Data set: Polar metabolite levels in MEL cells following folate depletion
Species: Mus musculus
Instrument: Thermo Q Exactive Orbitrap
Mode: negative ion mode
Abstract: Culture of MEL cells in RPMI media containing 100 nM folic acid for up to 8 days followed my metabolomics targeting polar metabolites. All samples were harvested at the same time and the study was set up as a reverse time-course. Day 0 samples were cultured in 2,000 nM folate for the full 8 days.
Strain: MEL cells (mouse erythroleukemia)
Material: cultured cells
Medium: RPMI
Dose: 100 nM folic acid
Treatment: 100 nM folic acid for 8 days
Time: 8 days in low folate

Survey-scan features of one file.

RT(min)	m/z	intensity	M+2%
0.06	107.025	2.8e5	-
0.08	98.949	1.6e5	-
0.10	232.925	2.3e5	-
0.15	138.938	2.7e4	-
0.15	144.067	2.6e4	-
0.20	90.028	2.7e4	-
0.23	136.949	2.0e5	-
0.23	227.166	2.5e4	-
0.28	81.046	2.7e4	-
0.33	155.108	2.5e4	-
0.45	128.072	2.5e4	-
0.47	252.074	2.8e4	-
0.50	135.940	3.3e4	-
0.52	135.951	3.6e4	-
0.65	232.925	2.8e5	-
0.65	154.948	1.0e5	-
0.65	310.903	8.9e4	-
0.65	145.052	4.6e4	-
0.70	273.093	2.5e4	-
0.70	257.925	2.4e4	-
0.75	275.169	2.6e4	-
0.75	241.145	2.5e4	-
0.82	125.900	2.4e4	-
0.87	135.951	2.6e4	-
0.90	94.984	6.9e4	-
0.92	232.925	2.2e5	-
0.92	310.903	7.3e4	-
0.92	201.114	2.5e4	-
0.92	135.940	2.5e4	-
0.97	234.151	2.4e4	-
1.02	128.036	3.9e5	-
1.04	125.900	2.4e4	-
1.09	196.011	2.7e4	-
1.12	232.925	2.6e5	-
1.14	310.903	7.8e4	-
1.14	370.870	6.6e4	-
1.14	134.974	3.2e4	-
1.29	193.088	2.6e4	-
1.34	102.020	2.5e4	-
1.34	170.102	2.4e4	-
1.34	164.036	2.4e4	-
1.37	232.925	3.4e5	-
1.37	310.903	1.0e5	-
1.37	154.948	9.5e4	-
1.37	194.941	9.2e4	-
1.37	173.958	7.6e4	-
1.37	233.925	5.2e4	-
1.37	254.907	4.3e4	-
1.37	210.915	2.8e4	-
1.37	260.130	2.4e4	-
1.39	260.929	2.7e4	-
1.47	122.968	5.0e5	-
1.49	160.970	2.9e4	-
1.56	592.366	1.4e5	-
1.59	909.556	5.2e5	-
1.59	806.504	4.3e5	-
1.59	463.266	3.2e5	-
1.59	403.754	2.8e5	-
1.59	773.541	2.6e5	-
1.59	404.762	2.5e5	-
1.59	907.541	2.1e5	-
1.59	793.509	2.1e5	-
1.59	843.526	2.0e5	-
1.59	415.754	2.0e5	-
1.59	390.747	2.0e5	-
1.59	416.762	1.9e5	-
1.59	579.359	1.5e5	-
1.59	791.494	1.5e5	-
1.59	593.373	1.4e5	-
1.59	817.509	1.4e5	-
1.59	771.524	1.4e5	-
1.59	379.754	1.3e5	-
1.59	580.365	1.3e5	-
1.59	417.770	1.3e5	-
1.59	769.509	1.2e5	-
1.59	402.747	1.2e5	-
1.59	856.518	1.0e5	-
1.59	880.520	7.8e4	-
1.59	845.539	7.8e4	-
1.59	388.787	7.5e4	-
1.59	566.351	7.1e4	-
1.59	96.171	6.9e4	-
1.59	847.553	5.2e4	-
1.59	567.358	4.3e4	-
1.61	911.571	3.9e5	29
1.61	857.526	3.8e5	-
1.61	461.250	3.8e5	-
1.61	836.551	3.5e5	19
1.61	784.520	3.5e5	-
1.61	881.526	3.2e5	-
1.61	465.306	3.0e5	-
1.61	745.508	3.0e5	-
1.61	861.557	2.7e5	30
1.61	859.541	2.4e5	-
1.61	758.505	2.3e5	-
1.61	786.538	2.0e5	107
1.61	448.243	1.5e5	-
1.61	474.258	1.4e5	-
1.61	488.759	1.2e5	-
1.61	391.755	1.1e5	-
1.61	450.258	1.1e5	-
1.61	719.493	1.1e5	-
1.61	780.489	1.1e5	-
1.61	855.511	9.5e4	-
1.61	871.542	8.8e4	-
1.61	480.761	8.3e4	-
1.61	796.522	8.0e4	-
1.61	365.739	7.9e4	-
1.61	378.747	7.8e4	-
1.61	98.398	6.8e4	-
1.61	873.556	6.6e4	-
1.61	392.762	6.0e4	-
1.61	798.539	4.6e4	-
1.61	98.396	4.0e4	-
1.64	945.363	4.2e5	27
1.64	746.516	2.7e5	-
1.64	449.250	2.4e5	-
1.64	732.487	2.1e5	34
1.64	534.490	1.1e5	-
1.64	351.222	9.4e4	-
1.64	337.206	9.0e4	-
1.64	363.328	8.1e4	-
1.64	395.249	6.8e4	-
1.64	890.560	6.5e4	-
1.64	684.268	6.0e4	-
1.64	439.275	5.3e4	-
1.66	842.563	4.9e5	-
1.66	868.578	4.3e5	-
1.66	722.518	4.2e5	-
1.66	736.498	3.6e5	-
1.66	367.360	3.5e5	-
1.66	536.506	3.5e5	-
1.66	866.563	3.1e5	-
1.66	339.328	2.6e5	-
1.66	840.547	2.0e5	-
1.66	892.578	2.0e5	-
1.66	720.502	2.0e5	-
1.66	311.296	1.9e5	-
1.66	816.546	1.9e5	-
1.66	804.582	1.7e5	-
1.66	307.196	1.6e5	-
1.66	854.600	1.5e5	-
1.66	894.592	1.5e5	-
1.66	337.312	1.5e5	-
1.66	832.576	1.4e5	-
1.66	273.128	1.4e5	-
1.66	393.375	1.1e5	-
1.66	714.514	1.0e5	-
1.66	315.076	9.0e4	-
1.66	852.585	8.7e4	-
1.66	688.498	7.9e4	-
1.66	421.228	7.6e4	-
1.66	321.212	7.6e4	-
1.66	353.344	6.7e4	-
1.66	814.529	6.2e4	-
1.66	698.519	6.0e4	-
1.66	562.523	5.8e4	-
1.66	397.228	5.6e4	-
1.66	712.497	5.6e4	-
1.66	395.391	5.3e4	-
1.66	167.038	4.8e4	-
1.66	84.950	4.4e4	-
1.66	508.476	4.3e4	-
1.66	88.062	4.1e4	-
1.66	383.355	3.7e4	-
1.68	806.598	3.5e5	-
1.68	760.522	3.4e5	-
1.68	790.530	3.3e5	-
1.68	750.551	2.1e5	47
1.68	309.281	1.7e5	-
1.68	314.079	1.2e5	-
1.68	778.531	1.1e5	-
1.68	830.597	1.1e5	-
1.68	742.544	9.8e4	-
1.68	832.612	9.5e4	-
1.68	311.100	8.8e4	-
1.68	645.454	8.2e4	-
1.68	716.529	7.7e4	-
1.68	91.178	7.4e4	-
1.68	699.500	7.4e4	-
1.68	804.546	7.0e4	-
1.68	381.233	6.3e4	-
1.68	297.281	5.8e4	-
1.68	88.063	5.6e4	-
1.68	335.191	5.4e4	-
1.68	91.177	5.1e4	-
1.68	752.523	4.6e4	-
1.68	166.045	4.0e4	-
1.68	327.192	4.0e4	-
1.71	341.307	4.4e5	-
1.71	303.234	3.4e5	-
1.71	343.323	3.3e5	-
1.71	806.561	2.6e5	-
1.71	778.568	2.1e5	-
1.71	389.329	1.8e5	-
1.71	329.250	1.6e5	-
1.71	644.603	1.6e5	-
1.71	646.618	1.4e5	-
1.71	828.582	1.3e5	-
1.71	671.469	1.0e5	-
1.71	436.246	1.0e5	-
1.71	279.163	1.0e5	-
1.71	673.487	9.6e4	-
1.71	763.568	9.0e4	-
1.71	307.265	8.4e4	-
1.71	415.344	8.1e4	-
1.71	295.265	7.0e4	-
1.71	826.566	7.0e4	-
1.71	329.307	6.8e4	-
1.71	555.276	6.7e4	-
1.73	388.157	2.8e5	-
1.73	267.234	2.5e5	-
1.73	327.234	2.1e5	-
1.73	279.234	1.9e5	-
1.73	305.249	1.6e5	-
1.73	94.993	1.3e5	-
1.73	435.959	1.3e5	-
1.73	343.171	1.1e5	-
1.73	618.587	8.0e4	-
1.73	780.545	6.5e4	-
1.73	776.562	5.3e4	-
1.76	277.185	2.1e5	-
1.76	390.241	2.0e5	-
1.76	307.159	1.9e5	-
1.76	297.244	1.5e5	-
1.76	130.932	1.2e5	-
1.76	291.201	1.2e5	-
1.76	301.218	1.1e5	-
1.76	79.957	7.0e4	-
1.76	834.590	5.7e4	-
1.76	568.271	5.0e4	-
1.78	299.260	4.9e5	-
1.78	280.953	3.5e5	-
1.78	528.274	2.2e5	-
1.78	218.987	1.3e5	-
1.78	297.048	7.2e4	-
1.78	295.156	6.6e4	-
1.78	196.985	6.6e4	-
1.78	645.308	6.3e4	-
1.78	506.290	4.5e4	-
1.80	128.036	4.6e5	-
1.80	599.323	3.1e5	-
1.80	619.293	1.9e5	-
1.80	240.059	1.9e5	-
1.80	481.248	1.6e5	-
1.80	241.057	1.4e5	-
1.80	621.309	1.3e5	-
1.80	526.259	7.8e4	-
1.80	343.084	7.3e4	-
1.80	522.285	7.1e4	-
1.80	301.167	4.8e4	-
1.83	297.148	4.2e5	-
1.83	309.172	2.9e5	-
1.83	223.029	2.6e5	-
1.83	482.256	2.4e5	-
1.83	291.125	2.3e5	-
1.83	221.155	2.0e5	-
1.83	236.106	1.6e5	-
1.83	437.269	6.7e4	-
1.83	299.202	6.5e4	-
1.83	323.151	4.2e4	-
1.85	219.176	3.7e5	-
1.85	163.062	2.6e5	-
1.85	271.228	2.3e5	-
1.85	597.307	2.3e5	-
1.85	168.990	2.0e5	-
1.85	325.167	1.2e5	-
1.85	417.252	1.1e5	-
1.85	195.139	9.7e4	-
1.85	462.301	8.8e4	-
1.85	524.301	8.2e4	-
1.85	235.171	8.0e4	-
1.85	236.097	7.7e4	-
1.85	643.293	7.0e4	-
1.85	494.255	6.4e4	-
1.85	244.138	6.0e4	-
1.85	223.135	5.9e4	-
1.85	207.140	5.9e4	-
1.85	570.344	5.8e4	-
1.85	315.255	5.6e4	-
1.85	377.235	5.6e4	-
1.85	413.240	4.8e4	-
1.85	628.330	4.7e4	-
1.85	482.296	4.5e4	-
1.85	469.247	4.3e4	-
1.85	241.182	4.1e4	-
1.88	269.140	3.2e5	-
1.88	478.296	2.5e5	-
1.88	436.285	1.8e5	-
1.88	193.091	1.7e5	-
1.88	435.253	1.5e5	-
1.88	496.270	1.5e5	-
1.88	464.316	1.3e5	-
1.88	211.135	1.1e5	-
1.88	229.055	9.0e4	-
1.88	620.297	7.9e4	-
1.88	467.280	7.7e4	-
1.88	500.280	7.2e4	-
1.88	285.208	7.0e4	-
1.88	604.328	6.9e4	-
1.88	220.147	6.8e4	-
1.88	580.328	6.7e4	-
1.88	288.128	6.3e4	-
1.88	313.239	6.3e4	-
1.88	423.290	5.6e4	-
1.88	630.345	5.6e4	-
1.88	235.135	5.2e4	-
1.88	243.197	5.1e4	-
1.88	255.161	5.1e4	-
1.88	570.381	4.9e4	-
1.88	311.151	4.6e4	-
1.88	197.155	4.4e4	-
1.90	282.208	4.9e5	-
1.90	409.238	2.1e5	-
1.90	452.280	2.0e5	-
1.90	568.365	1.1e5	-
1.90	480.312	8.7e4	-
1.90	353.235	8.5e4	-
1.90	450.264	6.0e4	-
1.90	267.161	4.7e4	-
1.90	255.125	4.6e4	-
1.90	227.166	3.8e4	-
1.90	717.532	3.6e4	-
1.92	253.145	2.3e5	-
1.92	542.348	1.9e5	-
1.92	329.191	1.4e5	-
1.92	329.235	1.2e5	-
1.92	571.292	8.6e4	-
1.92	540.332	5.9e4	-
1.92	287.224	5.5e4	-
1.92	311.224	4.8e4	-
1.92	381.205	4.6e4	-
1.95	270.208	1.4e5	-
1.95	554.313	1.4e5	-
1.95	281.060	1.4e5	-
1.95	209.095	1.4e5	-
1.95	528.296	1.3e5	-
1.95	268.193	1.1e5	-
1.95	185.075	1.1e5	-
1.95	225.150	6.2e4	-
1.95	209.155	5.7e4	-
1.95	229.182	5.4e4	-
1.95	470.256	5.3e4	-
1.95	134.895	5.3e4	-
1.95	483.171	4.7e4	-
1.97	166.041	5.2e5	-
1.97	149.010	2.1e5	-
1.97	155.108	1.2e5	-
1.97	258.118	8.2e4	-
1.97	199.135	6.3e4	-
1.97	213.150	6.1e4	-
1.97	183.140	5.5e4	-
1.97	395.259	5.2e4	-
2.00	270.118	4.5e5	-
2.00	202.091	1.4e5	-
2.00	274.125	1.0e5	-
2.00	201.023	9.3e4	-
2.00	153.093	8.6e4	-
2.00	201.114	8.2e4	-
2.00	197.049	6.9e4	-
2.00	215.166	6.4e4	-
2.00	254.177	5.3e4	-
2.00	191.108	4.7e4	-
2.02	221.083	2.2e5	-
2.02	177.093	9.5e4	-
2.02	149.098	7.9e4	-
2.02	248.990	7.1e4	-
2.02	227.130	4.9e4	-
2.02	808.606	3.5e4	-
2.04	240.161	4.0e5	-
2.04	214.182	2.5e5	-
2.04	230.997	1.0e5	-
2.04	199.044	9.8e4	-
2.07	283.192	2.9e5	-
2.07	178.067	1.2e5	-
2.07	169.124	1.2e5	-
2.07	170.119	7.9e4	-
2.07	700.534	7.4e4	-
2.07	163.077	6.0e4	-
2.07	264.159	5.8e4	-
2.07	127.113	5.7e4	-
2.07	259.964	3.3e4	-
2.09	141.093	2.1e5	-
2.09	151.113	2.1e5	-
2.09	89.043	1.9e5	-
2.09	239.093	1.4e5	-
2.09	351.035	1.2e5	-
2.09	303.139	9.2e4	-
2.09	185.098	7.1e4	-
2.09	201.150	6.7e4	-
2.09	277.157	6.6e4	-
2.09	291.182	6.1e4	-
2.09	256.102	5.4e4	-
2.09	139.077	5.1e4	-
2.09	258.030	4.9e4	-
2.12	232.925	3.5e5	-
2.12	195.103	2.3e5	-
2.12	154.948	1.2e5	-
2.12	185.119	1.2e5	-
2.12	331.141	1.2e5	-
